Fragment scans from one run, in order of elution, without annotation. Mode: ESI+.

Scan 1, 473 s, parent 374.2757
95.0890 3
109.1043 4
124.0784 5
135.1190 5
152.0739 100
153.0771 7
166.0896 10
178.0897 4
191.1831 8
192.1064 4
218.1219 12
232.1370 4
235.2089 7
356.2654 14
374.2754 12

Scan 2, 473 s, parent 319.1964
109.1040 6
117.0367 15
127.1148 8
137.0630 24
143.0522 17
145.0316 64
145.0679 6
146.0351 6
149.0628 13
157.0681 5
169.1260 14
175.0788 9
177.0583 100
178.0617 9
203.0742 9
269.1591 9
301.1854 10
319.1958 21

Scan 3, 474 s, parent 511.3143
95.0883 3
131.0523 6
137.0631 100
138.0658 9
151.0793 4
163.0788 33
164.0814 4
177.0587 4
177.0942 9
185.0999 4
217.1267 15
291.1631 6
341.1812 4
508.4188 4

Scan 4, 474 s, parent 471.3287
119.0884 7
137.0629 9
149.0995 10
159.1212 5
189.1671 14
215.1827 14
233.1931 6
251.1428 29
252.1441 6
277.1611 9
282.2257 5
315.1747 16
329.1931 12
336.2762 7
343.2094 8
368.3006 11
453.3183 100
454.3223 28

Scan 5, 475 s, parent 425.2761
93.0734 9
107.0889 17
121.0678 15
135.1201 100
136.1232 11
137.0628 57
141.0943 12
147.0835 13
159.1196 12
177.1319 23
189.1312 13
195.1425 24
201.1312 10
207.1423 33
215.1469 8
219.1427 8
257.1946 29
275.2053 12

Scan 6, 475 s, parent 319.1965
109.1038 8
117.0362 12
127.1151 12
131.0504 11
137.0631 55
143.0528 15
145.0315 68
145.0668 9
149.0611 12
151.0801 15
163.0800 12
169.1252 21
175.0778 11
177.0585 100
203.0724 9
269.1577 7
301.1873 11
319.1946 19

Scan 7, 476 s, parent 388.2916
95.0886 6
109.1044 7
119.0889 9
135.1195 9
148.0809 7
166.0900 100
167.0930 12
180.1059 11
189.1674 13
191.1834 13
192.1065 6
217.1967 6
232.1386 16
235.2104 13
370.2810 24
371.2845 6
386.2758 23
388.2927 17

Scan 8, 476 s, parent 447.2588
109.1036 5
137.0627 19
138.0645 2
155.0148 9
163.0763 4
182.0880 2
183.0456 4
189.1688 3
194.1227 6
215.1098 2
228.1110 8
279.1042 4
363.1640 3
368.3036 4
378.1876 5
402.2810 3
414.3104 6
447.2583 100

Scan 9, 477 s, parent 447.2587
137.0624 14
155.0126 4
180.1079 6
182.0844 4
183.0448 6
189.1675 4
194.1208 6
215.1100 3
215.1864 3
228.1090 7
279.1067 3
354.2862 3
368.3058 4
378.1842 5
400.2907 4
414.3097 5
426.2742 4
447.2589 100

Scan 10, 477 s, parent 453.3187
137.0632 29
159.1199 7
163.0785 7
189.1685 9
190.0865 9
215.1835 50
216.1887 7
251.1429 29
277.1593 8
287.2058 10
301.1606 7
315.1761 13
329.1919 45
330.1945 11
336.2728 9
343.2066 11
422.2733 7
453.3180 100

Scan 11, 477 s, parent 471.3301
119.0889 21
137.0623 9
159.1204 6
189.1673 39
190.1721 7
215.1842 24
233.1947 7
251.1438 100
252.1466 15
265.1594 7
315.1751 9
329.1928 29
330.1969 7
336.2724 6
343.2059 6
354.2875 7
453.3194 97
454.3223 33

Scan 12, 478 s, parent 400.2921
119.0880 4
134.1000 4
152.1106 5
180.1055 100
181.1090 12
189.1680 6
194.1214 8
206.1216 4
215.1842 6
354.2856 37
355.2892 10
372.2964 8
382.2816 10
400.2919 17

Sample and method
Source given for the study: food metagenome
Instrument: maXis
Preparation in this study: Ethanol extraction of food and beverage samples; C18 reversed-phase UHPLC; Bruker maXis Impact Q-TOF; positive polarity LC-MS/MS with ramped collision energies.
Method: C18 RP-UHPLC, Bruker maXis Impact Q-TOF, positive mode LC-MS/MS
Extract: ethanol
Material: food and beverage
Project: Global Foodomics dataset 3500
Repository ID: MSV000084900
